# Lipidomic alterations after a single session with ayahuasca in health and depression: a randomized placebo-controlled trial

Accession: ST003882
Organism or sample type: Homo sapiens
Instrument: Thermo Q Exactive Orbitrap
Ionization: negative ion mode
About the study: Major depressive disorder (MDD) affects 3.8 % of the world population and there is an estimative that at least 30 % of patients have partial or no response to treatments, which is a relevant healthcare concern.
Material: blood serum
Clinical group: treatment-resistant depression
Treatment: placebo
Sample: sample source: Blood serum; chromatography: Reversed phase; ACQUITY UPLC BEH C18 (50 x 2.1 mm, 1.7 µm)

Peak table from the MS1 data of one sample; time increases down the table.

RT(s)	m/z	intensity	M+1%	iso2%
22	289.1292	1.1e5	-	-
22	523.8399	1.0e5	-	-
22	319.1395	9.6e4	-	-
22	155.1077	9.2e4	-	-
22	249.1495	8.9e4	-	-
22	111.0200	7.9e4	-	-
23	335.8961	4.6e5	-	-
23	628.7463	4.5e5	-	-
23	598.8206	1.4e5	-	-
23	690.7105	1.1e5	-	-
23	600.8182	1.1e5	-	-
23	298.9658	1.0e5	-	-
23	168.0302	1.0e5	-	-
23	331.9555	9.8e4	-	-
23	241.0567	9.5e4	-	-
23	310.9563	9.4e4	-	-
24	432.8322	2.9e5	-	-
24	408.9330	1.6e5	-	-
24	632.7715	8.8e4	-	-
24	200.9451	8.3e4	-	-
24	211.0977	8.2e4	-	-
24	509.8122	3.5e5	-	-
24	490.8015	1.7e5	-	-
24	312.9063	1.4e5	-	-
24	436.9285	9.5e4	-	-
24	127.0764	8.1e4	-	-
25	236.9531	4.4e5	-	-
25	490.8513	3.1e5	35	62
25	358.9516	2.9e5	-	-
25	425.8557	1.7e5	-	-
25	360.9484	1.7e5	-	-
25	432.9879	1.4e5	-	-
25	315.9352	1.4e5	-	-
25	413.8237	1.4e5	-	-
25	183.0047	1.0e5	-	-
25	187.1339	9.1e4	-	-
25	259.1550	8.5e4	-	-
26	431.8348	4.8e5	-	-
26	550.7688	4.8e5	43	48
26	572.8050	2.4e5	-	-
26	688.7128	1.9e5	60	-
26	450.8432	1.8e5	-	-
26	452.8732	1.3e5	-	-
26	484.9133	1.2e5	-	-
26	199.0528	1.1e5	-	-
26	427.8526	1.0e5	-	-
26	470.8280	1.0e5	-	-
26	345.1558	8.5e4	-	-
27	329.9585	1.8e5	-	-
27	568.8282	1.1e5	-	-
27	229.1445	1.1e5	-	-
27	299.1498	1.0e5	-	-
27	143.0349	8.9e4	-	-
27	431.9911	8.6e4	-	-
27	543.2842	8.4e4	-	-
27	169.0507	8.1e4	-	-
27	435.8608	1.8e5	-	-
27	275.9712	1.4e5	-	-
27	210.9394	1.2e5	-	-
27	271.1188	1.1e5	-	-
27	818.5846	8.8e4	-	-
28	412.8245	3.6e5	-	-
28	237.9503	2.7e5	-	-
28	232.9134	1.8e5	-	-
28	394.8632	1.7e5	-	-
28	296.9199	1.3e5	-	-
28	550.8599	1.1e5	-	-
28	511.8095	9.6e4	-	-
28	631.7425	8.3e4	-	-
28	767.6894	7.8e4	-	-
29	512.8384	2.4e5	-	-
29	172.9499	1.2e5	-	-
29	353.9485	1.0e5	-	-
29	350.8501	1.0e5	-	-
29	237.9574	9.4e4	-	-
30	453.8720	1.0e5	-	-
30	240.0590	9.0e4	-	-
30	331.1762	7.7e4	-	-
30	471.8823	1.5e5	-	-
30	241.0566	9.2e4	-	-
31	510.8099	3.1e5	-	-
31	548.8626	9.8e4	-	-
31	472.8823	9.8e4	-	-
32	376.9439	1.9e5	-	-
32	766.6899	1.4e5	-	-
33	188.8975	3.2e5	-	-
33	190.8946	2.4e5	-	-
33	385.9704	1.9e5	-	-
33	630.7437	1.8e5	-	-
33	494.8279	1.5e5	-	-
33	356.9767	1.3e5	-	-
33	529.8519	1.2e5	-	-
33	625.8399	1.0e5	-	-
33	547.8626	2.9e5	-	-
33	451.8749	2.6e5	-	-
33	433.9550	1.9e5	-	-
33	230.9347	1.5e5	-	-
33	433.8320	9.1e4	-	-
34	125.9001	2.4e5	-	-
35	375.8939	2.2e5	-	-
35	458.0101	1.4e5	36	-
35	489.2477	1.4e5	-	-
35	449.0975	1.0e5	-	-
35	116.9345	9.1e4	-	-
36	357.9745	8.7e4	-	-
37	307.9931	3.4e5	-	-
37	452.0721	1.2e5	-	-
37	114.9362	1.2e5	-	-
38	278.0006	4.7e5	-	-
38	127.0764	9.2e4	-	-
38	308.9926	8.6e4	-	-
38	141.0103	1.6e5	-	-
38	470.2800	1.3e5	-	-
39	546.2590	2.5e5	30	-
39	248.0799	1.0e5	-	-
41	469.2839	4.8e5	-	-
41	130.9922	3.6e5	-	-
41	285.2073	7.8e4	-	-
42	654.8083	1.4e5	-	-
42	172.9655	1.2e5	-	-
42	140.9720	1.2e5	-	-
42	173.1182	1.1e5	-	-
43	534.8201	1.2e5	-	-
43	146.9598	1.0e5	-	-
43	144.0277	8.1e4	-	-
44	171.9811	2.6e5	-	-
45	290.9058	3.4e5	-	-
45	424.8561	3.2e5	-	-
45	172.9912	2.8e5	-	-
45	274.8966	2.7e5	-	-
45	212.0021	2.4e5	-	-
45	188.9863	2.1e5	-	-
45	140.9865	2.1e5	-	-
45	368.8827	1.9e5	-	-
45	136.8631	1.7e5	-	-
45	276.9313	1.3e5	-	-
45	168.0236	1.1e5	-	-
45	254.9494	1.1e5	-	-
45	141.0032	1.1e5	-	-
45	227.1289	9.5e4	-	-
45	356.0105	9.0e4	-	-
45	273.0980	8.6e4	-	-
46	223.9846	4.8e5	-	-
46	289.9085	4.6e5	-	-
46	216.9094	3.5e5	-	-
46	134.8651	3.3e5	-	-
46	245.0488	3.1e5	-	-
46	115.0037	2.9e5	-	-
46	194.9276	2.7e5	-	-
46	212.9285	2.6e5	-	-
46	238.8912	2.6e5	-	-
46	176.9006	2.5e5	-	-
46	519.2399	2.3e5	-	-
46	140.9128	2.2e5	-	-
46	334.8634	2.1e5	-	-
46	520.8437	2.1e5	-	-
46	269.9011	2.0e5	-	-
46	154.9187	1.9e5	-	-
46	142.9097	1.7e5	-	-
46	173.0455	1.6e5	-	-
46	258.9037	1.5e5	-	-
46	342.8759	1.5e5	-	-
46	259.0281	1.4e5	-	-
46	118.9420	1.3e5	-	-
46	402.8041	1.2e5	-	-
46	192.9585	1.1e5	-	-
46	318.8318	1.1e5	-	-
46	352.8738	1.0e5	-	-
46	243.0871	9.6e4	-	-
46	289.1291	7.7e4	-	-
46	131.0350	3.9e5	-	-
46	117.0194	3.4e5	-	-
46	271.9847	2.6e5	-	-
46	239.9795	1.7e5	-	-
46	314.8890	1.6e5	-	-
46	165.0053	1.1e5	-	-
46	255.0875	1.1e5	-	-
46	307.0824	1.1e5	-	-
46	374.9094	1.1e5	-	-
46	153.0194	1.1e5	-	-
46	180.9591	8.1e4	-	-
46	202.9408	8.0e4	-	-
47	141.0109	3.9e5	-	-
47	367.1583	1.8e5	-	-
47	141.0080	1.6e5	-	-
47	396.8917	1.0e5	-	-
47	301.1291	9.5e4	-	-
47	268.9327	9.4e4	-	-
47	575.2702	8.1e4	-	-
48	445.2076	1.6e5	-	-
48	125.0431	1.6e5	-	-
48	181.0507	1.3e5	-	-
48	201.9969	1.0e5	-	-
48	369.1740	1.0e5	-	-
48	378.0587	9.7e4	-	-
48	227.0925	8.0e4	-	-
48	452.0721	7.8e4	-	-
49	315.1449	3.6e5	-	-
49	241.1808	9.8e4	-	-
49	185.0819	4.0e5	-	-
49	141.0606	2.2e5	-	-
49	146.9594	2.1e5	-	-
49	149.0607	1.5e5	-	-
49	254.9066	1.3e5	-	-
50	144.0277	2.9e5	-	-
50	131.0713	1.5e5	-	-
50	203.0925	1.0e5	-	-
50	364.9288	8.7e4	-	-
51	186.1134	1.6e5	-	-
51	297.0078	1.5e5	-	-
51	159.1026	1.2e5	-	-
52	140.9730	2.4e5	-	-
52	418.9671	2.3e5	-	-
52	141.0627	2.2e5	-	-
52	291.0076	1.9e5	-	-
52	440.9491	1.3e5	-	-
52	141.0266	1.3e5	-	-
52	175.0975	9.8e4	-	-
52	287.0445	8.9e4	-	-
52	301.1211	8.6e4	-	-
52	209.0043	2.3e5	-	-
52	376.8913	1.4e5	-	-
52	228.1604	1.4e5	-	-
52	146.0458	1.3e5	-	-
52	309.1707	1.3e5	-	-
52	114.9363	1.3e5	-	-
52	616.8226	9.5e4	-	-
52	229.1080	7.7e4	-	-
53	306.0265	2.1e5	-	-
53	263.0125	1.2e5	-	-
53	345.0154	1.1e5	-	-
53	401.2179	8.7e4	-	-
54	375.1786	3.9e5	-	-
54	269.1314	3.6e5	-	-
54	236.1053	3.4e5	-	-
54	221.1547	2.7e5	-	-
54	378.1532	2.3e5	21	-
54	146.9600	1.9e5	-	-
54	181.0094	1.7e5	-	-
54	174.0019	1.3e5	-	-
54	463.0123	1.2e5	-	-
54	270.1347	1.1e5	-	-
54	449.1498	1.1e5	-	-
54	447.1343	9.1e4	-	-
54	147.0132	8.7e4	-	-
54	239.1289	4.5e5	-	-
54	140.9718	2.5e5	-	-
54	141.0606	2.3e5	-	-
54	195.1389	1.7e5	-	-
54	146.9182	8.9e4	-	-
54	117.0557	8.0e4	-	-
55	171.0274	1.4e5	-	-
55	456.8431	9.5e4	-	-
55	151.0260	9.4e4	-	-
55	241.0565	8.7e4	-	-
55	159.9755	8.0e4	-	-
56	358.9453	2.9e5	-	-
56	469.0291	1.5e5	-	-
56	125.9002	1.5e5	-	-
56	373.0104	1.0e5	-	-
56	818.5841	9.0e4	-	-
57	556.8565	1.7e5	-	-
57	396.8762	1.6e5	-	-
57	314.8733	1.1e5	-	-
57	169.1234	8.8e4	-	-
57	306.0579	8.1e4	-	-
57	141.0113	4.8e5	-	-
57	265.1479	3.8e5	-	-
57	113.0244	1.6e5	-	-
57	119.0350	1.5e5	-	-
57	239.0772	1.3e5	-	-
57	131.0350	1.1e5	-	-
57	172.9499	1.0e5	-	-
57	101.0244	9.8e4	-	-
57	375.1664	8.0e4	-	-
58	140.9724	2.5e5	-	-
58	161.0455	2.0e5	-	-
58	223.0823	1.8e5	-	-
58	124.0074	1.6e5	-	-
58	143.0348	1.3e5	-	-
58	199.0378	9.7e4	-	-
58	279.0391	9.3e4	-	-
58	208.9850	7.6e4	-	-
59	187.1339	9.2e4	-	-
59	277.1809	8.7e4	-	-
60	474.8537	2.3e5	-	-
60	467.1918	2.1e5	-	-
60	666.0586	1.4e5	-	-
60	141.0276	1.1e5	-	-
60	127.0399	9.6e4	-	-
60	478.9337	1.8e5	-	-
60	135.0314	1.3e5	-	-
60	407.1709	1.2e5	-	-
60	433.2079	1.0e5	-	-
60	270.9262	8.9e4	-	-
61	151.0399	3.9e5	-	-
61	181.0718	1.9e5	-	-
61	217.0483	1.8e5	-	-
61	309.1739	1.3e5	-	-
61	219.0453	8.1e4	-	-
62	421.1868	4.6e5	23	-
62	136.0166	1.7e5	-	-
62	241.1808	1.0e5	-	-
62	283.1185	8.2e4	-	-
63	277.1081	2.9e5	-	-
63	375.1808	2.7e5	-	-
63	357.1553	1.3e5	-	-
63	517.2050	8.7e4	-	-
63	345.1554	8.0e4	-	-
63	297.1343	2.7e5	-	-
63	140.9737	2.0e5	-	-
63	333.1111	1.5e5	-	-
63	500.9157	1.2e5	-	-
63	122.0329	9.6e4	-	-
63	176.9836	8.7e4	-	-
63	398.9271	7.9e4	-	-
64	180.0666	3.5e5	-	-
64	135.0452	2.5e5	-	-
64	514.3241	2.5e5	-	-
64	125.9001	1.4e5	-	-
64	236.9922	9.3e4	-	-
64	436.8576	8.5e4	-	-
64	357.1916	8.4e4	-	-
65	453.1686	4.5e5	27	40
65	480.1874	3.5e5	-	-
65	146.0247	2.5e5	-	-
65	463.1977	1.9e5	-	-
65	487.3060	1.8e5	-	-
65	176.9493	1.4e5	-	-
65	396.1459	1.1e5	-	-
65	175.9539	9.3e4	-	-
65	616.8232	8.0e4	-	-
66	141.0617	2.4e5	-	-
66	312.1720	2.4e5	-	-
66	256.9578	2.1e5	-	-
66	237.9495	1.5e5	-	-
66	300.9120	1.3e5	-	-
66	313.1650	1.1e5	-	-
66	225.1131	8.9e4	-	-
66	171.0200	8.2e4	-	-
66	144.0277	2.5e5	-	-
66	393.1712	1.0e5	-	-
66	147.0133	8.6e4	-	-
66	285.0856	7.6e4	-	-
67	146.9601	1.8e5	-	-
67	474.9078	9.7e4	-	-
67	274.8796	8.0e4	-	-
68	793.3807	4.0e5	49	-
68	316.9242	1.9e5	-	-
68	796.3551	1.8e5	-	-
68	391.2853	1.6e5	-	-
68	491.2289	1.5e5	-	-
68	769.3356	1.4e5	65	-
68	125.9000	1.1e5	-	-
68	212.0905	1.1e5	-	-
68	165.0408	9.8e4	-	-
68	388.0294	9.2e4	-	-
68	113.0609	8.7e4	-	-
68	139.0232	8.7e4	-	-
69	519.2232	2.5e5	-	-
69	512.8381	9.9e4	-	-
69	374.9485	9.6e4	-	-
69	246.0746	8.2e4	-	-
69	204.0859	7.7e4	-	-
70	172.9499	9.7e4	-	-
71	164.0716	4.0e5	-	-
71	116.0717	1.6e5	-	-
71	114.0561	8.4e4	-	-
71	231.9434	7.7e4	-	-
71	147.0136	8.4e4	-	-
71	267.2330	8.2e4	-	-
72	219.1058	4.2e5	-	-
72	835.3911	1.7e5	-	-
72	534.8202	1.4e5	-	-
72	357.9743	9.0e4	-	-
72	239.0956	7.9e4	-	-
73	326.1876	2.8e5	-	-
73	410.1617	1.4e5	-	-
73	240.9453	1.2e5	-	-
73	319.2278	9.5e4	-	-
73	178.0954	8.6e4	-	-
74	475.8533	7.6e4	-	-
74	445.1867	4.6e5	27	-
74	227.0649	1.2e5	-	-
74	300.0095	9.8e4	-	-
74	327.1807	8.8e4	-	-
74	127.0765	8.7e4	-	-
75	145.0619	4.7e5	-	-
75	144.0278	2.3e5	-	-
75	230.0393	1.9e5	-	-
75	189.0130	8.8e4	-	-
75	477.2497	8.3e4	-	-
75	270.9264	8.2e4	-	-
76	719.3440	4.7e5	61	19
76	722.3190	3.3e5	39	-
76	146.9708	1.7e5	-	-
76	125.8999	1.2e5	-	-
76	695.2991	1.2e5	58	-
76	435.8608	1.2e5	-	-
76	172.9655	9.6e4	-	-
